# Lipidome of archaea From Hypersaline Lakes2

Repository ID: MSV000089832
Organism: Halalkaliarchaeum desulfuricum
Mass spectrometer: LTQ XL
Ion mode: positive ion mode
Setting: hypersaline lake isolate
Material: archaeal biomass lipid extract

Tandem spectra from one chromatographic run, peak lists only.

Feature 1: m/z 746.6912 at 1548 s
730.680|51
729.545|128
605.624|96
604.659|351
603.713|999

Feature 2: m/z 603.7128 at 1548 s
530.637|125
529.549|313
336.334|190
335.350|999
307.364|314
280.352|190
252.236|190
233.223|332
195.169|158
149.170|334

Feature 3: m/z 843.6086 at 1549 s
799.592|456
755.627|425
591.424|999
485.460|328
397.424|343
385.310|738
353.267|622
341.293|835
309.303|388
265.272|492

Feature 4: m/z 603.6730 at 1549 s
530.579|107
529.586|258
511.614|111
307.367|227
280.306|160
279.313|999
261.322|181
251.262|668
165.068|133
121.139|106

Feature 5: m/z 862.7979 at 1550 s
845.638|111
844.640|458
843.700|999
799.667|22
591.440|49
385.295|44
353.279|34
341.339|44
309.322|34
265.175|35

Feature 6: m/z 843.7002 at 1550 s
799.644|589
755.635|413
591.433|679
397.264|361
385.285|999
353.161|422
341.314|624
309.288|375
265.207|367
221.205|292

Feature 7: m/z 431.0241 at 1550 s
423.020|62
422.314|146
413.356|39
412.278|61
363.949|60
362.910|999
304.765|52
296.367|230
294.984|203
227.095|193

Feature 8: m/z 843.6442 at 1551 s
799.719|543
755.647|600
591.395|999
385.308|981
353.219|395
341.310|801
309.265|560
265.231|396
221.195|404
177.205|426

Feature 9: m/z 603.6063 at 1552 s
530.594|93
529.697|266
511.659|78
336.322|123
335.412|877
325.406|68
280.319|171
279.317|999
251.310|661
121.153|82

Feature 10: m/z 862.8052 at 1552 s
845.707|156
844.615|437
843.580|999
591.406|43
385.305|56
353.171|43
341.250|58
309.291|38
265.217|37
221.236|27

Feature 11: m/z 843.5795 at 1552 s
755.522|599
591.393|993
441.304|416
397.282|460
385.313|999
353.390|406
341.357|760
309.208|486
265.232|506
221.072|425

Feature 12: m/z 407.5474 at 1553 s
391.385|98
361.422|226
360.399|999
